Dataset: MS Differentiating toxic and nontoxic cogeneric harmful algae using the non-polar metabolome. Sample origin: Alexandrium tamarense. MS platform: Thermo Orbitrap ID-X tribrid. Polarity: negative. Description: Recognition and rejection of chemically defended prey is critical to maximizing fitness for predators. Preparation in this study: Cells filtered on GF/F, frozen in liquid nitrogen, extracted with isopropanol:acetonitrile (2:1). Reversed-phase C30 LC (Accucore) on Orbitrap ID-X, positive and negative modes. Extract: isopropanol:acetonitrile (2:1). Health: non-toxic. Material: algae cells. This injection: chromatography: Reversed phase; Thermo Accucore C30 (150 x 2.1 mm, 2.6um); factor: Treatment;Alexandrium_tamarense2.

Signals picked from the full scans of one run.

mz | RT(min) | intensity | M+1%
199.805 | 4.11 | 3.5e5 | -
619.567 | 4.11 | 1.8e5 | 40
929.490 | 4.11 | 1.6e5 | 47
173.435 | 4.11 | 1.5e5 | -
925.621 | 4.11 | 1.5e5 | 67
847.604 | 4.11 | 1.3e5 | -
725.547 | 4.11 | 1.1e5 | 64
649.484 | 4.11 | 1.1e5 | -
714.532 | 4.11 | 5.0e5 | 51
195.811 | 4.11 | 4.7e5 | -
873.537 | 4.11 | 4.4e5 | 58
495.454 | 4.11 | 3.1e5 | 38
971.503 | 4.11 | 2.0e5 | 68
760.522 | 4.11 | 1.9e5 | 36
661.468 | 4.11 | 1.9e5 | -
1531.085 | 4.11 | 1.2e5 | 98
774.500 | 4.12 | 6.5e5 | -
1417.982 | 4.12 | 3.4e5 | 104
551.470 | 4.12 | 2.0e5 | -
745.526 | 4.12 | 1.5e5 | -
231.932 | 4.12 | 1.4e5 | -
675.484 | 4.12 | 9.8e4 | -
170.833 | 4.13 | 3.0e5 | -
516.428 | 4.13 | 1.6e5 | -
586.484 | 4.14 | 5.3e5 | 31
1571.055 | 4.14 | 2.8e5 | 93
721.461 | 4.14 | 2.6e5 | 67
751.496 | 4.14 | 2.3e5 | -
168.836 | 4.14 | 2.0e5 | -
172.830 | 4.14 | 1.9e5 | -
817.657 | 4.14 | 1.8e5 | 64
645.450 | 4.14 | 1.3e5 | -
841.657 | 4.14 | 1.2e5 | -
172.832 | 4.14 | 1.2e5 | -
1059.592 | 4.14 | 9.6e4 | 83
730.503 | 4.14 | 9.6e4 | -
887.518 | 4.15 | 2.9e5 | 45
622.460 | 4.15 | 2.8e5 | 59
889.549 | 4.15 | 2.0e5 | 48
425.364 | 4.15 | 1.1e5 | -
762.508 | 4.16 | 3.5e5 | 42
760.522 | 4.16 | 2.6e5 | -
702.531 | 4.16 | 1.9e5 | 63
813.512 | 4.16 | 1.9e5 | 37
776.532 | 4.16 | 1.9e5 | 40
1597.071 | 4.16 | 1.5e5 | 101
858.610 | 4.17 | 5.3e5 | 63
890.525 | 4.17 | 4.8e5 | 48
825.546 | 4.17 | 3.3e5 | 14
812.509 | 4.17 | 2.3e5 | -
746.467 | 4.17 | 2.0e5 | -
845.467 | 4.17 | 1.9e5 | 59
936.515 | 4.17 | 1.6e5 | 82
599.433 | 4.17 | 1.2e5 | -
958.512 | 4.17 | 1.1e5 | -
788.524 | 4.18 | 4.7e5 | 49
700.477 | 4.19 | 1.8e5 | -
449.023 | 4.19 | 1.1e5 | -
549.018 | 4.19 | 1.0e5 | -
218.989 | 4.19 | 9.7e4 | -
574.482 | 4.20 | 1.7e5 | -
373.010 | 4.20 | 1.6e5 | -
714.493 | 4.20 | 1.3e5 | -
308.998 | 4.20 | 1.2e5 | -
862.563 | 4.20 | 1.0e5 | -
241.011 | 4.20 | 9.7e4 | -
817.560 | 4.20 | 9.6e4 | -
870.593 | 4.21 | 3.4e5 | 48
847.558 | 4.21 | 3.1e5 | 52
662.476 | 4.21 | 3.1e5 | 51
804.509 | 4.22 | 2.5e5 | 44
849.585 | 4.22 | 2.1e5 | 45
838.569 | 4.22 | 2.0e5 | 50
816.576 | 4.23 | 3.0e5 | 55
758.519 | 4.23 | 2.7e5 | -
861.560 | 4.23 | 2.0e5 | -
724.573 | 4.23 | 1.9e5 | 48
637.479 | 4.23 | 1.4e5 | -
667.527 | 4.23 | 1.1e5 | 50
878.561 | 4.23 | 1.1e5 | 61
813.491 | 4.23 | 1.1e5 | -
673.449 | 4.23 | 1.0e5 | -
734.467 | 4.23 | 5.9e5 | 44
779.604 | 4.23 | 3.1e5 | 61
743.532 | 4.23 | 2.5e5 | 43
700.484 | 4.23 | 2.2e5 | -
768.535 | 4.23 | 1.8e5 | -
1099.665 | 4.23 | 1.5e5 | 53
748.513 | 4.23 | 1.4e5 | 42
649.468 | 4.23 | 1.3e5 | 43
425.400 | 4.23 | 1.2e5 | -
646.486 | 4.23 | 1.0e5 | -
549.527 | 4.24 | 6.1e5 | -
727.515 | 4.24 | 3.6e5 | 44
771.518 | 4.24 | 2.3e5 | 63
657.473 | 4.24 | 1.6e5 | 56
341.145 | 4.24 | 1.1e5 | -
383.353 | 4.24 | 1.0e5 | -
1465.097 | 4.24 | 1.0e5 | -
519.027 | 4.24 | 9.9e4 | -
527.412 | 4.25 | 4.7e5 | 41
945.577 | 4.25 | 4.6e5 | 51
917.544 | 4.25 | 3.8e5 | 59
815.641 | 4.25 | 1.9e5 | 49
758.579 | 4.25 | 1.5e5 | -
828.621 | 4.25 | 1.2e5 | 58
621.582 | 4.25 | 1.2e5 | -
787.514 | 4.26 | 5.7e5 | -
697.460 | 4.26 | 5.2e5 | 52
674.468 | 4.26 | 3.5e5 | -
767.532 | 4.26 | 3.2e5 | -
495.454 | 4.26 | 2.5e5 | 32
248.961 | 4.26 | 1.2e5 | -
933.518 | 4.26 | 1.2e5 | -
846.609 | 4.26 | 1.1e5 | 84
843.561 | 4.26 | 1.1e5 | -
821.467 | 4.27 | 5.1e5 | 60
299.099 | 4.27 | 4.1e5 | -
911.520 | 4.27 | 2.7e5 | 59
580.539 | 4.27 | 2.0e5 | -
159.975 | 4.27 | 2.0e5 | -
819.484 | 4.27 | 1.9e5 | 52
810.537 | 4.27 | 1.8e5 | 47
631.458 | 4.27 | 1.7e5 | -
789.511 | 4.27 | 1.6e5 | 45
1251.943 | 4.27 | 1.2e5 | 122
724.479 | 4.27 | 1.2e5 | -
565.556 | 4.27 | 1.1e5 | -
495.443 | 4.27 | 1.1e5 | -
620.570 | 4.27 | 1.0e5 | -
465.432 | 4.27 | 1.0e5 | -
212.911 | 4.27 | 1.0e5 | -
1066.639 | 4.27 | 9.9e4 | -
593.551 | 4.28 | 4.0e5 | 42
563.540 | 4.28 | 3.0e5 | 42
693.542 | 4.28 | 2.6e5 | 35
1397.973 | 4.28 | 2.4e5 | 84
345.104 | 4.28 | 2.1e5 | -
922.551 | 4.28 | 1.6e5 | 52
1287.733 | 4.28 | 1.6e5 | 82
717.540 | 4.28 | 1.5e5 | -
1043.560 | 4.28 | 1.3e5 | 73
844.535 | 4.28 | 1.1e5 | -
608.570 | 4.28 | 1.1e5 | -
780.519 | 4.28 | 1.0e5 | -
439.416 | 4.28 | 9.6e4 | -
806.542 | 4.29 | 2.9e5 | 55
627.484 | 4.29 | 1.3e5 | -
756.480 | 4.29 | 1.1e5 | -
1121.334 | 4.30 | 2.8e5 | 42
777.589 | 4.30 | 2.1e5 | -
760.522 | 4.30 | 2.0e5 | -
1065.635 | 4.30 | 1.9e5 | -
1041.545 | 4.30 | 1.4e5 | 69
1423.053 | 4.31 | 3.7e5 | 73
1333.001 | 4.31 | 3.4e5 | 116
1480.075 | 4.31 | 2.8e5 | 72
927.636 | 4.31 | 2.0e5 | 87
1623.159 | 4.31 | 1.9e5 | 74
875.530 | 4.31 | 1.4e5 | -
830.592 | 4.32 | 2.6e5 | 46
1272.016 | 4.32 | 2.5e5 | 78
770.434 | 4.32 | 2.5e5 | 43
1321.070 | 4.32 | 1.4e5 | -
714.508 | 4.33 | 3.9e5 | 40
195.811 | 4.33 | 2.7e5 | -
951.636 | 4.33 | 2.0e5 | 71
153.868 | 4.33 | 1.3e5 | -
197.808 | 4.34 | 3.1e5 | -
1364.007 | 4.34 | 1.7e5 | 88
806.484 | 4.35 | 2.7e5 | 41
199.805 | 4.35 | 1.9e5 | -
714.531 | 4.35 | 1.1e5 | -
702.531 | 4.35 | 3.0e5 | 46
677.608 | 4.35 | 2.5e5 | -
933.539 | 4.35 | 1.9e5 | -
521.470 | 4.35 | 1.8e5 | -
873.629 | 4.35 | 1.1e5 | -
231.932 | 4.35 | 1.1e5 | -
1009.556 | 4.35 | 1.0e5 | -
170.833 | 4.36 | 5.5e5 | -
172.830 | 4.36 | 3.6e5 | -
168.836 | 4.36 | 3.1e5 | -
823.558 | 4.36 | 1.8e5 | -
600.499 | 4.36 | 1.7e5 | 59
172.832 | 4.36 | 1.5e5 | -
761.594 | 4.36 | 1.4e5 | 57
664.516 | 4.36 | 1.2e5 | 55
1362.061 | 4.36 | 1.1e5 | 58
611.453 | 4.37 | 4.2e5 | 41
749.473 | 4.37 | 4.0e5 | 47
483.454 | 4.37 | 2.2e5 | -
651.532 | 4.37 | 1.7e5 | 61
174.829 | 4.37 | 1.4e5 | -
467.448 | 4.37 | 1.2e5 | -
1524.005 | 4.37 | 1.2e5 | 109
1497.011 | 4.37 | 1.1e5 | -
481.463 | 4.37 | 1.1e5 | -
1241.932 | 4.37 | 1.0e5 | 106
549.490 | 4.37 | 9.9e4 | -
663.593 | 4.37 | 9.8e4 | -
1498.007 | 4.38 | 3.0e5 | 93
774.495 | 4.38 | 2.0e5 | 33
869.499 | 4.38 | 1.7e5 | 59
255.233 | 4.38 | 1.7e5 | -
732.563 | 4.38 | 1.2e5 | -
662.499 | 4.38 | 1.1e5 | -
1409.033 | 4.38 | 1.1e5 | -
764.511 | 4.39 | 1.7e5 | -
1027.565 | 4.39 | 1.6e5 | 95
821.534 | 4.39 | 1.6e5 | -
614.498 | 4.39 | 1.5e5 | -
719.452 | 4.39 | 1.3e5 | -
1260.016 | 4.40 | 2.6e5 | 104
705.531 | 4.40 | 1.6e5 | 55
173.435 | 4.41 | 2.3e5 | -
728.547 | 4.41 | 2.2e5 | 49
1348.961 | 4.41 | 2.0e5 | 39
607.457 | 4.41 | 1.6e5 | -
1347.958 | 4.41 | 1.3e5 | -
734.430 | 4.41 | 1.2e5 | -
1373.958 | 4.41 | 1.1e5 | 81
721.502 | 4.42 | 4.6e5 | 48
1099.664 | 4.42 | 4.6e5 | 48
772.522 | 4.42 | 3.5e5 | 38
1286.032 | 4.42 | 2.9e5 | 100
659.505 | 4.42 | 2.8e5 | -
1355.000 | 4.42 | 2.1e5 | 94
642.490 | 4.42 | 2.0e5 | 60
1075.875 | 4.42 | 1.8e5 | -
737.428 | 4.42 | 1.3e5 | -
784.496 | 4.42 | 1.3e5 | -
734.499 | 4.42 | 1.2e5 | -
1347.015 | 4.42 | 1.1e5 | -
639.078 | 4.42 | 1.0e5 | -
765.515 | 4.42 | 9.9e4 | -
1118.934 | 4.43 | 2.7e5 | 62
1184.997 | 4.43 | 2.1e5 | -
713.492 | 4.43 | 1.6e5 | -
1204.952 | 4.43 | 1.5e5 | 66
770.480 | 4.43 | 1.5e5 | -
1074.871 | 4.43 | 1.4e5 | -
766.505 | 4.43 | 1.4e5 | -
367.264 | 4.43 | 1.3e5 | -
637.468 | 4.43 | 1.3e5 | -
535.474 | 4.43 | 1.2e5 | -
663.532 | 4.43 | 1.0e5 | -
1197.910 | 4.43 | 9.8e4 | -
1185.994 | 4.44 | 4.6e5 | 96
915.545 | 4.44 | 2.9e5 | 62
755.531 | 4.44 | 1.2e5 | -
701.552 | 4.44 | 1.1e5 | -
636.277 | 4.45 | 2.9e5 | -
552.465 | 4.45 | 2.2e5 | -
882.682 | 4.45 | 1.6e5 | -
1437.064 | 4.45 | 1.3e5 | 82
1141.971 | 4.45 | 1.3e5 | -
479.090 | 4.45 | 1.0e5 | -
677.547 | 4.46 | 6.3e5 | 42
746.488 | 4.46 | 5.0e5 | 43
689.547 | 4.46 | 2.3e5 | 51
815.506 | 4.46 | 1.9e5 | -
1267.055 | 4.46 | 1.6e5 | 92
1288.038 | 4.46 | 1.5e5 | -
754.493 | 4.46 | 1.5e5 | -
724.401 | 4.46 | 1.1e5 | -
689.511 | 4.47 | 2.7e5 | 40
170.833 | 4.47 | 2.4e5 | -
985.519 | 4.47 | 2.1e5 | 93
706.436 | 4.47 | 1.7e5 | -
168.836 | 4.47 | 1.5e5 | -
1337.026 | 4.47 | 5.0e5 | 92
1213.984 | 4.47 | 4.1e5 | 83
837.529 | 4.47 | 2.9e5 | 83
688.425 | 4.47 | 2.7e5 | 47
873.459 | 4.47 | 2.6e5 | 38
731.522 | 4.47 | 2.6e5 | 59
630.487 | 4.47 | 2.1e5 | -
1017.650 | 4.47 | 2.0e5 | 61
728.514 | 4.47 | 1.2e5 | -
965.618 | 4.47 | 1.2e5 | 75
1091.665 | 4.47 | 1.2e5 | -
843.671 | 4.47 | 1.1e5 | -
172.830 | 4.47 | 1.1e5 | -
909.509 | 4.47 | 1.1e5 | -
901.549 | 4.47 | 9.9e4 | 62
684.502 | 4.47 | 9.7e4 | -
798.537 | 4.48 | 6.6e5 | 46
841.522 | 4.48 | 4.4e5 | 46
485.274 | 4.48 | 3.6e5 | 27
928.834 | 4.48 | 2.2e5 | 81
1075.784 | 4.48 | 1.9e5 | -
479.352 | 4.48 | 1.9e5 | -
769.547 | 4.48 | 1.6e5 | 59
529.281 | 4.48 | 1.3e5 | -
440.252 | 4.48 | 1.3e5 | -
857.594 | 4.48 | 1.2e5 | -
676.516 | 4.48 | 1.0e5 | -
903.636 | 4.49 | 2.8e5 | 77
677.609 | 4.49 | 2.7e5 | 56
1103.729 | 4.49 | 2.6e5 | -
1125.680 | 4.49 | 2.3e5 | 67
793.514 | 4.49 | 2.3e5 | -
649.614 | 4.49 | 1.9e5 | -
1001.550 | 4.49 | 1.6e5 | -
917.618 | 4.49 | 1.6e5 | 64
1293.070 | 4.49 | 1.5e5 | 73
828.636 | 4.49 | 1.4e5 | -
1371.028 | 4.49 | 1.2e5 | -
1201.744 | 4.49 | 1.2e5 | 106
761.594 | 4.49 | 1.2e5 | -
687.484 | 4.49 | 1.1e5 | -
779.535 | 4.49 | 1.1e5 | -
797.558 | 4.49 | 1.0e5 | -
769.574 | 4.49 | 9.8e4 | -
505.352 | 4.50 | 4.2e5 | 44
844.595 | 4.50 | 3.4e5 | -
967.634 | 4.50 | 2.4e5 | 96
523.359 | 4.50 | 2.3e5 | -
963.586 | 4.50 | 2.0e5 | 70
674.463 | 4.50 | 1.9e5 | -
991.634 | 4.50 | 1.9e5 | 76
173.436 | 4.50 | 1.8e5 | -
504.355 | 4.50 | 1.6e5 | -
744.519 | 4.50 | 1.5e5 | -
994.653 | 4.50 | 1.5e5 | -
799.530 | 4.50 | 1.4e5 | -
943.634 | 4.50 | 1.4e5 | -
524.363 | 4.50 | 1.4e5 | -
522.363 | 4.50 | 1.2e5 | -
531.351 | 4.50 | 1.2e5 | -
509.459 | 4.50 | 1.0e5 | -
529.427 | 4.51 | 5.2e5 | 30
691.563 | 4.51 | 5.1e5 | 50
841.657 | 4.51 | 2.5e5 | -
745.574 | 4.51 | 1.9e5 | -
1254.968 | 4.51 | 1.5e5 | -
621.429 | 4.51 | 1.4e5 | -
739.563 | 4.51 | 1.4e5 | 42
933.539 | 4.51 | 1.4e5 | -
737.498 | 4.51 | 1.1e5 | -
719.558 | 4.51 | 1.0e5 | -
739.516 | 4.52 | 5.7e5 | 49
631.458 | 4.52 | 5.5e5 | 42
771.451 | 4.52 | 4.1e5 | 40
862.597 | 4.52 | 1.5e5 | -
993.649 | 4.52 | 1.3e5 | -
156.981 | 4.52 | 1.2e5 | -
405.071 | 4.52 | 1.1e5 | -
691.624 | 4.52 | 1.1e5 | -
709.505 | 4.52 | 1.1e5 | -
785.534 | 4.52 | 1.0e5 | -
549.359 | 4.52 | 1.0e5 | -
893.630 | 4.52 | 9.8e4 | -
940.613 | 4.53 | 4.5e5 | 68
717.579 | 4.53 | 3.4e5 | 44
815.514 | 4.53 | 1.8e5 | 53
1243.934 | 4.53 | 1.8e5 | 99
1269.950 | 4.54 | 4.7e5 | 82
293.176 | 4.54 | 4.4e5 | 21
1485.102 | 4.54 | 1.8e5 | 106
481.463 | 4.54 | 1.7e5 | -
762.566 | 4.54 | 1.2e5 | -
650.617 | 4.54 | 1.0e5 | -
453.395 | 4.54 | 9.7e4 | -
1385.070 | 4.55 | 2.3e5 | 85
639.484 | 4.55 | 2.0e5 | -
1271.927 | 4.55 | 1.5e5 | 84
682.526 | 4.55 | 1.3e5 | -
521.470 | 4.55 | 1.2e5 | -
1600.224 | 4.55 | 1.0e5 | -
829.563 | 4.55 | 1.0e5 | -
840.582 | 4.56 | 4.9e5 | 51
1099.272 | 4.56 | 3.7e5 | 107
1297.943 | 4.56 | 3.3e5 | 81
842.660 | 4.56 | 1.4e5 | -
1323.942 | 4.56 | 1.3e5 | 90
637.468 | 4.56 | 1.1e5 | -
425.364 | 4.56 | 9.9e4 | -
953.652 | 4.57 | 4.9e5 | 54
674.468 | 4.57 | 2.1e5 | -
555.441 | 4.57 | 2.1e5 | 44
566.478 | 4.58 | 2.4e5 | 51
584.489 | 4.58 | 1.2e5 | -
804.548 | 4.58 | 9.6e4 | -
788.545 | 4.59 | 5.4e5 | 47
769.468 | 4.59 | 1.5e5 | 41
1501.139 | 4.59 | 1.5e5 | 81
663.484 | 4.59 | 1.4e5 | 37
800.590 | 4.59 | 6.5e5 | 52
818.556 | 4.59 | 1.3e5 | -
774.573 | 4.60 | 3.7e5 | 48
576.499 | 4.60 | 2.4e5 | 43
1502.087 | 4.60 | 1.3e5 | 98
887.520 | 4.61 | 3.5e5 | 59
690.493 | 4.61 | 3.1e5 | 33
612.476 | 4.61 | 2.8e5 | 42
736.483 | 4.61 | 2.4e5 | 48
683.489 | 4.61 | 1.1e5 | -
798.610 | 4.62 | 4.4e5 | 45
